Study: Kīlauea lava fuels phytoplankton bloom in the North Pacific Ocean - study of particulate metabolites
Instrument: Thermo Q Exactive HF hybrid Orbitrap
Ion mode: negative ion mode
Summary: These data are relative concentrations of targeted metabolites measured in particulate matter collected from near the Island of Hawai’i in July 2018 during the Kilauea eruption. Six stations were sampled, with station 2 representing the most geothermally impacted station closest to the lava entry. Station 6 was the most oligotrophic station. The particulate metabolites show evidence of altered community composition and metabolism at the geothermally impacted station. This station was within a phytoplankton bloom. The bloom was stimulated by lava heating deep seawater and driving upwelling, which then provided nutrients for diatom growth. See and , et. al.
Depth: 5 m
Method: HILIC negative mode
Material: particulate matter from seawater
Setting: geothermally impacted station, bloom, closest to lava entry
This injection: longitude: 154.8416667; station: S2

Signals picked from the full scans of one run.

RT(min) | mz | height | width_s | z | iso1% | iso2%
0.55 | 61.987 | 3.7e6 | 7 | - | - | -
0.58 | 60.983 | 6.7e5 | 13 | - | - | -
0.61 | 61.115 | 4.0e5 | 22 | - | - | -
0.64 | 106.040 | 1.1e6 | 4 | - | - | -
0.65 | 212.075 | 1.2e8 | 68 | 1 | 11 | 4
0.65 | 210.059 | 6.6e5 | 18 | - | - | -
0.65 | 61.017 | 4.6e5 | 6 | - | - | -
0.70 | 61.987 | 4.1e6 | 10 | - | - | -
0.72 | 240.871 | 6.6e5 | 84 | - | - | -
0.84 | 61.987 | 3.7e6 | 5 | - | - | -
1.02 | 95.979 | 4.1e5 | 55 | - | - | -
1.03 | 106.040 | 1.1e6 | 4 | - | - | -
1.13 | 106.040 | 1.3e6 | 4 | - | - | -
1.13 | 107.035 | 4.1e5 | 7 | - | - | -
1.13 | 83.024 | 4.0e5 | 7 | - | - | -
1.24 | 60.983 | 5.9e5 | 42 | - | - | -
1.28 | 61.987 | 3.5e6 | 11 | - | - | -
1.38 | 61.987 | 3.5e6 | 31 | - | - | -
1.41 | 154.947 | 5.6e5 | 63 | - | - | -
1.42 | 172.957 | 9.4e5 | 60 | - | - | -
1.42 | 106.040 | 8.4e5 | 5 | - | - | -
1.49 | 60.983 | 6.2e5 | 13 | - | - | -
1.52 | 279.128 | 4.8e5 | 6 | - | - | -
1.53 | 248.973 | 3.1e7 | 103 | 1 | 2 | -
1.57 | 144.964 | 9.0e5 | 4 | - | - | -
1.57 | 239.129 | 3.9e5 | 6 | - | - | -
1.58 | 277.145 | 1.5e6 | 6 | 1 | 14 | -
1.60 | 247.170 | 4.3e5 | 6 | - | - | -
1.61 | 371.165 | 4.2e6 | 6 | 1 | 19 | 4
1.61 | 293.176 | 1.4e6 | 7 | 1 | 17 | -
1.61 | 267.197 | 4.6e5 | 6 | - | - | -
1.63 | 333.208 | 8.2e5 | 8 | 1 | 25 | -
1.63 | 347.200 | 4.2e5 | 8 | 1 | 26 | 35
1.64 | 347.165 | 1.0e6 | 6 | 1 | 15 | -
1.64 | 199.170 | 8.8e5 | 6 | 1 | 13 | -
1.66 | 345.149 | 5.0e5 | 6 | - | - | -
1.66 | 269.213 | 4.3e5 | 8 | 1 | 23 | -
1.67 | 241.181 | 7.3e5 | 6 | 1 | 17 | -
1.69 | 162.982 | 1.0e6 | 4 | - | - | -
1.69 | 118.992 | 8.0e5 | 4 | - | - | -
1.71 | 193.100 | 4.5e5 | 5 | - | - | -
1.72 | 171.138 | 1.1e6 | 7 | 1 | 11 | -
1.72 | 186.154 | 4.1e5 | 5 | - | - | -
1.72 | 253.145 | 3.9e5 | 7 | - | - | -
1.77 | 172.139 | 1.0e6 | 5 | - | - | -
1.79 | 157.123 | 2.4e6 | 6 | 1 | 8 | -
1.82 | 329.234 | 1.9e6 | 10 | 1 | 21 | -
1.83 | 177.092 | 1.1e6 | 6 | 1 | 12 | -
1.83 | 106.040 | 7.2e5 | 4 | - | - | -
1.87 | 61.001 | 6.2e5 | 37 | - | - | -
1.88 | 143.107 | 1.4e6 | 6 | 1 | 8 | -
1.93 | 60.983 | 6.4e5 | 28 | - | - | -
1.96 | 116.928 | 2.0e6 | 23 | - | - | -
1.99 | 158.911 | 4.6e5 | 7 | - | - | -
2.01 | 176.843 | 5.5e5 | 6 | - | - | -
2.01 | 160.911 | 5.1e5 | 6 | - | - | -
2.03 | 129.091 | 7.2e5 | 5 | - | - | -
2.06 | 242.176 | 2.4e6 | 6 | 1 | 15 | -
2.06 | 207.012 | 4.9e5 | 6 | - | - | -
2.07 | 171.102 | 4.5e5 | 16 | - | - | -
2.15 | 383.096 | 6.2e5 | 7 | - | - | -
2.18 | 199.007 | 2.0e6 | 4 | - | - | -
2.18 | 60.983 | 6.6e5 | 8 | - | - | -
2.20 | 61.987 | 3.4e6 | 8 | - | - | -
2.21 | 228.160 | 5.0e5 | 6 | - | - | -
2.23 | 92.020 | 9.3e5 | 3 | - | - | -
2.23 | 180.033 | 4.6e5 | 5 | - | - | -
2.25 | 91.021 | 2.1e7 | 4 | 1 | 3 | 3
2.25 | 115.075 | 3.6e6 | 4 | 1 | 4 | -
2.25 | 74.990 | 3.0e6 | 4 | - | - | -
2.25 | 93.000 | 6.6e5 | 4 | - | - | -
2.25 | 121.028 | 4.1e5 | 8 | - | - | -
2.28 | 131.070 | 1.4e6 | 4 | - | - | -
2.28 | 173.118 | 4.3e5 | 5 | - | - | -
2.28 | 157.086 | 4.1e5 | 5 | - | - | -
2.29 | 135.044 | 5.0e5 | 4 | - | - | -
2.29 | 261.135 | 4.0e5 | 4 | - | - | -
2.32 | 101.060 | 6.1e5 | 8 | - | - | -
2.32 | 237.871 | 5.3e5 | 14 | - | - | -
2.34 | 238.870 | 4.7e5 | 16 | - | - | -
2.34 | 61.115 | 4.3e5 | 25 | - | - | -
2.34 | 234.872 | 4.2e5 | 18 | - | - | -
2.36 | 240.871 | 6.8e5 | 15 | - | - | -
2.37 | 61.987 | 4.6e6 | 7 | - | - | -
2.39 | 166.054 | 4.7e6 | 533 | - | - | -
2.39 | 60.983 | 6.5e5 | 19 | - | - | -
2.39 | 170.996 | 5.0e5 | 285 | - | - | -
2.48 | 61.987 | 3.5e6 | 6 | - | - | -
2.56 | 194.906 | 1.0e6 | 42 | - | - | -
2.59 | 60.983 | 5.9e5 | 9 | - | - | -
2.61 | 61.987 | 3.6e6 | 4 | - | - | -
2.70 | 61.987 | 3.3e6 | 9 | - | - | -
2.72 | 61.002 | 5.2e5 | 7 | - | - | -
2.75 | 60.983 | 6.6e5 | 9 | - | - | -
2.79 | 106.040 | 1.6e6 | 4 | - | - | -
2.84 | 61.987 | 3.2e6 | 12 | - | - | -
2.86 | 106.040 | 1.6e6 | 3 | - | - | -
2.86 | 107.035 | 5.5e5 | 7 | - | - | -
2.86 | 83.024 | 4.1e5 | 9 | - | - | -
2.93 | 60.983 | 6.1e5 | 10 | - | - | -
2.95 | 560.876 | 5.7e5 | 13 | - | - | -
3.04 | 124.990 | 3.1e6 | 11 | 1 | 3 | -
3.04 | 96.959 | 2.1e6 | 13 | - | - | -
3.04 | 125.899 | 5.3e5 | 41 | - | - | -
3.05 | 61.987 | 2.9e6 | 5 | - | - | -
3.05 | 61.017 | 4.0e5 | 8 | - | - | -
3.08 | 426.839 | 2.4e6 | 39 | - | - | -
3.08 | 75.008 | 4.0e5 | 61 | - | - | -
3.10 | 428.837 | 2.2e6 | 36 | - | - | -
3.10 | 517.770 | 1.0e6 | 27 | - | - | -
3.10 | 515.772 | 7.7e5 | 29 | - | - | -
3.12 | 61.987 | 3.0e6 | 4 | - | - | -
3.13 | 214.833 | 2.4e6 | 30 | 1 | 3 | -
3.15 | 60.983 | 5.4e5 | 11 | - | - | -
3.15 | 385.697 | 4.0e5 | 15 | - | - | -
3.16 | 381.735 | 1.5e6 | 11 | 1 | 8 | -
3.16 | 305.764 | 1.3e6 | 17 | - | - | -
3.16 | 383.698 | 4.3e5 | 13 | - | - | -
3.16 | 307.762 | 4.0e5 | 13 | - | - | -
3.18 | 114.935 | 4.0e7 | 15 | 1 | 2 | 45
3.18 | 203.869 | 1.4e7 | 14 | 1 | 3 | 94
3.18 | 294.800 | 7.7e6 | 12 | 1 | 4 | 43
3.18 | 292.802 | 5.5e6 | 12 | 1 | 5 | -
3.18 | 207.865 | 2.9e6 | 13 | - | - | -
3.18 | 383.733 | 2.7e6 | 12 | 1 | 7 | 75
3.18 | 303.766 | 2.2e6 | 19 | - | - | -
3.18 | 212.835 | 2.2e6 | 29 | 1 | 4 | -
3.18 | 123.901 | 1.5e6 | 41 | - | - | -
3.18 | 301.768 | 1.2e6 | 17 | - | - | -
3.18 | 216.830 | 9.9e5 | 28 | - | - | -
3.18 | 472.666 | 9.7e5 | 10 | 1 | 10 | 91
3.18 | 392.699 | 9.7e5 | 14 | - | - | -
3.18 | 285.800 | 8.7e5 | 22 | - | - | -
3.18 | 196.866 | 7.7e5 | 28 | - | - | -
3.18 | 105.935 | 6.3e5 | 34 | - | - | -
3.18 | 283.802 | 5.9e5 | 18 | - | - | -
3.18 | 390.701 | 4.4e5 | 13 | - | - | -
3.18 | 519.768 | 4.4e5 | 25 | - | - | -
3.18 | 563.597 | 4.2e5 | 9 | - | - | -
3.19 | 61.987 | 3.1e6 | 7 | - | - | -
3.19 | 194.868 | 8.6e5 | 30 | - | - | -
3.19 | 394.697 | 7.9e5 | 14 | - | - | -
3.19 | 298.797 | 5.0e5 | 12 | - | - | -
3.19 | 387.730 | 5.0e5 | 12 | - | - | -
3.19 | 374.733 | 5.0e5 | 13 | - | - | -
3.19 | 470.668 | 4.3e5 | 9 | - | - | -
3.19 | 606.703 | 4.1e5 | 17 | - | - | -
3.24 | 430.836 | 4.8e5 | 38 | - | - | -
3.30 | 61.987 | 3.2e6 | 7 | - | - | -
3.31 | 60.983 | 5.8e5 | 30 | - | - | -
3.33 | 182.012 | 6.5e5 | 28 | - | - | -
3.33 | 346.872 | 4.0e5 | 35 | - | - | -
3.35 | 437.803 | 5.0e5 | 39 | - | - | -
3.39 | 106.040 | 6.0e5 | 5 | - | - | -
3.50 | 126.952 | 4.0e5 | 8 | - | - | -
3.53 | 61.987 | 3.1e6 | 8 | - | - | -
3.55 | 196.910 | 5.2e5 | 10 | - | - | -
3.56 | 106.040 | 4.3e5 | 6 | - | - | -
3.61 | 61.001 | 6.8e5 | 126 | - | - | -
3.66 | 61.987 | 3.0e6 | 4 | - | - | -
3.74 | 114.935 | 3.3e6 | 5 | - | - | -
3.77 | 87.044 | 5.1e5 | 18 | - | - | -
3.78 | 61.001 | 5.2e5 | 5 | - | - | -
3.81 | 116.928 | 1.4e6 | 28 | - | - | -
3.81 | 111.019 | 4.9e5 | 12 | - | - | -
3.89 | 61.001 | 4.5e5 | 4 | - | - | -
3.91 | 60.983 | 6.0e5 | 21 | - | - | -
3.92 | 106.040 | 5.0e5 | 6 | - | - | -
3.95 | 61.987 | 2.9e6 | 6 | - | - | -
4.01 | 294.800 | 4.4e5 | 22 | - | - | -
4.04 | 337.907 | 7.5e6 | 205 | - | - | -
4.04 | 339.905 | 3.4e6 | 196 | - | - | -
4.04 | 61.987 | 3.0e6 | 6 | - | - | -
4.04 | 203.869 | 1.7e6 | 26 | - | - | -
4.04 | 214.833 | 9.4e5 | 31 | - | - | -
4.04 | 212.835 | 8.3e5 | 30 | - | - | -
4.06 | 114.935 | 6.7e6 | 43 | 1 | 3 | 46
4.08 | 205.867 | 1.5e6 | 30 | 1 | 4 | 25
4.23 | 61.987 | 2.9e6 | 6 | - | - | -
4.26 | 110.975 | 3.2e6 | 14 | - | - | -
4.30 | 261.097 | 4.9e5 | 22 | - | - | -
4.35 | 82.953 | 5.6e5 | 11 | - | - | -
4.41 | 61.987 | 3.1e6 | 8 | - | - | -
4.41 | 116.928 | 1.4e6 | 17 | - | - | -
4.43 | 76.969 | 1.4e6 | 265 | - | - | -
4.43 | 186.006 | 6.2e5 | 23 | - | - | -
4.43 | 60.983 | 5.8e5 | 10 | - | - | -
4.46 | 106.040 | 6.3e5 | 4 | - | - | -
4.47 | 61.002 | 4.2e5 | 12 | - | - | -
4.49 | 61.987 | 3.2e6 | 7 | - | - | -
4.55 | 134.046 | 3.5e6 | 30 | - | - | -
4.55 | 116.928 | 1.4e6 | 5 | - | - | -
4.55 | 60.869 | 4.0e5 | 13 | - | - | -
4.57 | 61.115 | 4.0e5 | 28 | - | - | -
4.61 | 106.040 | 1.3e6 | 4 | - | - | -
4.61 | 107.035 | 5.2e5 | 4 | - | - | -
4.67 | 116.928 | 1.5e6 | 9 | - | - | -
4.70 | 61.987 | 3.2e6 | 15 | - | - | -
4.70 | 60.983 | 6.2e5 | 17 | - | - | -
4.72 | 106.040 | 1.2e6 | 4 | - | - | -
4.78 | 114.935 | 3.2e6 | 14 | - | - | -
4.80 | 93.000 | 4.9e5 | 11 | - | - | -
4.81 | 60.983 | 5.6e5 | 10 | - | - | -
4.86 | 116.928 | 1.5e6 | 29 | - | - | -
4.87 | 60.869 | 4.0e5 | 8 | - | - | -
4.98 | 61.987 | 3.2e6 | 11 | - | - | -
4.98 | 60.983 | 5.8e5 | 9 | - | - | -
5.09 | 154.947 | 8.3e5 | 104 | - | - | -
5.09 | 83.024 | 5.0e5 | 5 | - | - | -
5.10 | 114.935 | 2.6e6 | 4 | - | - | -
5.10 | 172.957 | 1.3e6 | 130 | - | - | -
5.10 | 106.040 | 7.0e5 | 5 | - | - | -
5.10 | 61.001 | 5.6e5 | 7 | - | - | -
5.17 | 60.983 | 5.8e5 | 10 | - | - | -
5.20 | 61.987 | 3.3e6 | 9 | - | - | -
5.26 | 126.904 | 6.3e6 | 9 | - | - | -
5.26 | 114.935 | 2.6e6 | 26 | - | - | -
5.26 | 217.836 | 4.6e5 | 11 | - | - | -
5.27 | 215.838 | 1.0e6 | 12 | - | - | -
5.29 | 316.740 | 6.3e5 | 8 | - | - | -
5.30 | 60.983 | 5.1e5 | 13 | - | - | -
5.32 | 61.115 | 4.4e5 | 90 | - | - | -
5.33 | 116.933 | 1.1e6 | 82 | - | - | -
5.35 | 60.983 | 6.2e5 | 26 | - | - | -
5.41 | 61.987 | 2.3e7 | 16 | - | - | -
5.41 | 209.949 | 1.4e6 | 8 | 1 | 13 | 14
5.43 | 61.001 | 6.6e5 | 107 | - | - | -
5.46 | 146.965 | 6.6e5 | 14 | - | - | -
5.61 | 136.039 | 6.0e5 | 22 | - | - | -
5.70 | 114.935 | 2.2e6 | 30 | - | - | -
5.70 | 106.040 | 5.9e5 | 4 | - | - | -
5.75 | 111.019 | 7.1e5 | 25 | - | - | -
5.77 | 60.983 | 5.8e5 | 18 | - | - | -
5.80 | 60.983 | 5.3e5 | 9 | - | - | -
5.80 | 71.013 | 4.8e5 | 39 | - | - | -
5.81 | 179.087 | 2.1e6 | 27 | - | - | -
5.84 | 106.040 | 5.7e5 | 6 | - | - | -
5.92 | 106.040 | 7.2e5 | 6 | - | - | -
6.02 | 116.928 | 1.4e6 | 44 | - | - | -
6.05 | 61.987 | 3.4e6 | 7 | - | - | -
6.22 | 114.935 | 1.8e6 | 27 | - | - | -
6.29 | 61.987 | 3.5e6 | 8 | - | - | -
6.32 | 106.040 | 7.9e5 | 5 | - | - | -
6.35 | 60.983 | 5.8e5 | 30 | - | - | -
6.38 | 61.987 | 3.6e6 | 6 | - | - | -
6.43 | 95.979 | 5.3e5 | 268 | - | - | -
6.45 | 61.987 | 3.8e6 | 7 | - | - | -
6.59 | 60.983 | 5.6e5 | 8 | - | - | -
6.63 | 89.023 | 5.9e5 | 20 | - | - | -
6.63 | 106.040 | 5.8e5 | 6 | - | - | -
6.63 | 61.115 | 4.4e5 | 10 | - | - | -
6.63 | 60.869 | 4.1e5 | 7 | - | - | -
6.66 | 61.987 | 4.2e6 | 16 | - | - | -
6.66 | 61.001 | 6.9e5 | 56 | - | - | -
6.76 | 60.869 | 4.0e5 | 5 | - | - | -
6.77 | 60.008 | 1.5e6 | 84 | - | - | -
6.80 | 114.935 | 1.5e6 | 13 | - | - | -
6.82 | 60.983 | 6.1e5 | 5 | - | - | -
6.83 | 560.876 | 1.1e6 | 4 | - | - | -
6.83 | 562.875 | 4.4e5 | 4 | - | - | -
6.86 | 60.983 | 7.6e5 | 13 | - | - | -
6.94 | 140.985 | 5.3e5 | 20 | - | - | -
7.00 | 61.001 | 4.6e5 | 7 | - | - | -
7.09 | 106.040 | 8.9e5 | 4 | - | - | -
7.09 | 60.983 | 5.6e5 | 8 | - | - | -
7.11 | 114.935 | 1.4e6 | 100 | - | - | -
7.12 | 194.906 | 8.6e5 | 27 | - | - | -
7.17 | 61.987 | 3.7e6 | 25 | - | - | -
7.17 | 172.957 | 2.3e6 | 94 | - | - | -
7.17 | 154.947 | 1.4e6 | 99 | - | - | -
7.17 | 116.928 | 1.4e6 | 90 | - | - | -
7.17 | 130.086 | 4.0e5 | 17 | - | - | -
7.18 | 240.871 | 5.6e5 | 61 | - | - | -
7.21 | 106.040 | 5.4e5 | 6 | - | - | -
7.23 | 61.987 | 3.5e6 | 5 | - | - | -
7.24 | 238.870 | 4.0e5 | 69 | - | - | -
7.29 | 61.987 | 3.5e6 | 4 | - | - | -
7.30 | 76.969 | 1.9e6 | 171 | - | - | -
7.35 | 106.040 | 5.5e5 | 5 | - | - | -
7.40 | 61.987 | 4.0e6 | 9 | - | - | -
7.42 | 237.125 | 1.5e6 | 128 | 1 | 18 | -
7.42 | 116.071 | 9.2e5 | 16 | - | - | -
7.42 | 123.901 | 6.4e5 | 189 | - | - | -
7.46 | 169.098 | 9.2e5 | 18 | 1 | 12 | -
7.47 | 178.072 | 5.1e5 | 15 | - | - | -
7.52 | 61.987 | 4.9e6 | 18 | - | - | -
7.52 | 60.869 | 4.1e5 | 14 | - | - | -
7.58 | 60.984 | 6.3e5 | 11 | - | - | -
7.61 | 94.980 | 1.1e7 | 394 | 1 | 2 | -
7.61 | 106.040 | 6.5e5 | 4 | - | - | -
7.62 | 79.956 | 7.9e5 | 34 | - | - | -
7.64 | 124.990 | 2.3e7 | 33 | 1 | 2 | 11
7.64 | 106.980 | 6.0e5 | 15 | - | - | -
7.67 | 61.996 | 6.1e5 | 575 | - | - | -
7.69 | 128.034 | 2.4e6 | 11 | 1 | 6 | -
7.70 | 249.977 | 5.9e5 | 399 | - | - | -
7.73 | 61.115 | 4.3e5 | 11 | - | - | -
7.73 | 60.870 | 4.1e5 | 4 | - | - | -
7.75 | 60.983 | 7.5e5 | 8 | - | - | -
7.78 | 76.969 | 1.9e6 | 96 | - | - | -
7.81 | 61.987 | 3.1e6 | 4 | - | - | -
7.84 | 60.983 | 7.0e5 | 17 | - | - | -
7.87 | 61.987 | 3.8e6 | 13 | - | - | -
7.87 | 106.040 | 8.8e5 | 7 | - | - | -
7.90 | 60.992 | 4.3e8 | 582 | 1 | 1 | 1
7.95 | 60.008 | 1.7e6 | 156 | 1 | 8 | -
8.00 | 60.869 | 4.4e5 | 16 | - | - | -
8.14 | 61.987 | 3.6e6 | 6 | - | - | -
8.15 | 106.040 | 1.2e6 | 4 | - | - | -
8.15 | 83.024 | 4.4e5 | 5 | - | - | -
8.22 | 61.987 | 3.8e6 | 7 | - | - | -
8.23 | 90.970 | 7.2e5 | 66 | - | - | -
8.29 | 194.905 | 7.1e5 | 56 | - | - | -
8.31 | 60.983 | 6.2e5 | 18 | - | - | -
8.34 | 116.928 | 1.2e6 | 32 | - | - | -
8.34 | 170.996 | 7.1e5 | 175 | - | - | -
8.41 | 150.041 | 3.8e6 | 11 | 1 | 6 | -
8.41 | 133.015 | 5.6e5 | 11 | - | - | -
8.43 | 61.987 | 3.1e6 | 12 | - | - | -
8.44 | 128.034 | 1.1e6 | 17 | 1 | 7 | -
8.44 | 106.040 | 5.7e5 | 5 | - | - | -
8.61 | 60.983 | 6.3e5 | 49 | - | - | -
8.61 | 171.847 | 4.0e5 | 53 | - | - | -
8.64 | 169.849 | 1.3e6 | 52 | - | - | -
8.64 | 167.851 | 8.5e5 | 52 | - | - | -
8.69 | 394.818 | 5.5e5 | 22 | - | - | -
8.70 | 392.820 | 1.7e6 | 45 | - | - | -
8.70 | 390.822 | 1.2e6 | 44 | - | - | -
8.72 | 180.842 | 1.6e6 | 42 | - | - | -
8.73 | 303.682 | 2.0e6 | 51 | - | - | -
8.73 | 389.669 | 4.1e5 | 7 | - | - | -
8.75 | 106.040 | 8.4e5 | 5 | - | - | -
8.75 | 61.001 | 6.7e5 | 57 | - | - | -
8.83 | 262.739 | 1.5e7 | 29 | - | - | -
8.83 | 266.735 | 6.4e6 | 30 | - | - | -
8.83 | 260.741 | 4.9e6 | 29 | 1 | 13 | -
8.83 | 268.732 | 7.5e5 | 30 | - | - | -
8.84 | 60.869 | 4.0e5 | 15 | - | - | -
8.87 | 375.606 | 1.5e6 | 6 | - | - | -
8.87 | 296.689 | 9.4e5 | 40 | - | - | -
8.87 | 300.684 | 4.7e5 | 38 | - | - | -
8.89 | 220.767 | 1.2e6 | 30 | - | - | -
8.91 | 263.740 | 1.7e6 | 30 | - | - | -
8.91 | 61.115 | 4.1e5 | 31 | - | - | -
8.92 | 264.737 | 1.6e7 | 30 | 1 | 12 | -
8.92 | 222.765 | 2.9e6 | 28 | - | - | -
8.94 | 299.686 | 5.4e5 | 51 | - | - | -
8.94 | 280.714 | 5.1e5 | 27 | - | - | -
8.97 | 155.001 | 4.3e5 | 10 | - | - | -
8.98 | 80.916 | 1.0e8 | 33 | - | - | -
8.98 | 78.918 | 8.8e7 | 33 | - | - | -
8.98 | 140.918 | 4.8e6 | 37 | - | - | -
8.98 | 224.763 | 2.1e6 | 28 | - | - | -
8.98 | 178.844 | 1.5e6 | 42 | - | - | -
8.98 | 267.736 | 6.0e5 | 29 | - | - | -
8.98 | 278.717 | 4.6e5 | 30 | - | - | -
8.98 | 226.761 | 4.2e5 | 31 | - | - | -
9.03 | 158.844 | 7.9e5 | 38 | - | - | -
9.03 | 60.870 | 4.1e5 | 9 | - | - | -
9.05 | 142.916 | 5.3e6 | 36 | 1 | 2 | -
9.08 | 160.842 | 1.5e6 | 36 | - | - | -
9.08 | 450.830 | 4.0e5 | 9 | - | - | -
9.09 | 254.882 | 2.0e6 | 52 | - | - | -
9.09 | 252.884 | 1.8e6 | 53 | - | - | -
9.09 | 162.840 | 8.4e5 | 36 | - | - | -
9.09 | 114.055 | 7.2e5 | 16 | - | - | -
9.09 | 366.648 | 6.1e5 | 15 | - | - | -
9.09 | 364.649 | 4.8e5 | 16 | - | - | -
9.09 | 367.648 | 4.2e5 | 15 | - | - | -
9.11 | 368.648 | 5.7e5 | 15 | - | - | -
9.11 | 370.647 | 4.5e5 | 16 | - | - | -
9.17 | 298.687 | 8.7e5 | 41 | - | - | -
9.27 | 182.824 | 2.6e6 | 21 | - | - | -
9.27 | 180.826 | 1.3e6 | 23 | - | - | -
9.27 | 90.970 | 9.9e5 | 62 | - | - | -
9.29 | 184.822 | 1.2e6 | 22 | - | - | -
9.29 | 305.680 | 1.1e6 | 51 | - | - | -
9.29 | 106.040 | 5.6e5 | 5 | - | - | -
9.32 | 337.907 | 1.6e6 | 13 | 1 | 4 | 45
9.33 | 90.970 | 1.2e6 | 6 | - | - | -
9.35 | 114.935 | 5.8e5 | 15 | - | - | -
9.40 | 259.732 | 4.7e5 | 5 | - | - | -
9.40 | 257.734 | 4.5e5 | 6 | - | - | -
9.41 | 348.870 | 9.0e5 | 10 | - | - | -
9.43 | 74.993 | 1.5e6 | 107 | - | - | -
9.43 | 125.899 | 4.0e5 | 13 | - | - | -
9.44 | 123.901 | 1.0e6 | 13 | - | - | -
9.44 | 60.983 | 5.4e5 | 12 | - | - | -
9.47 | 333.020 | 4.2e5 | 12 | - | - | -
9.49 | 253.093 | 9.9e5 | 13 | 1 | 10 | -
9.49 | 335.018 | 4.3e5 | 11 | - | - | -
9.50 | 248.973 | 3.3e7 | 402 | - | - | -
9.50 | 346.872 | 1.4e6 | 10 | - | - | -
9.50 | 178.815 | 1.2e6 | 7 | - | - | -
9.50 | 90.970 | 1.1e6 | 19 | - | - | -
9.50 | 182.824 | 7.2e5 | 4 | - | - | -
9.50 | 176.817 | 7.1e5 | 6 | - | - | -
9.50 | 180.812 | 5.0e5 | 5 | - | - | -
9.53 | 169.833 | 1.0e6 | 17 | - | - | -
9.55 | 141.066 | 2.1e6 | 15 | 1 | 8 | -
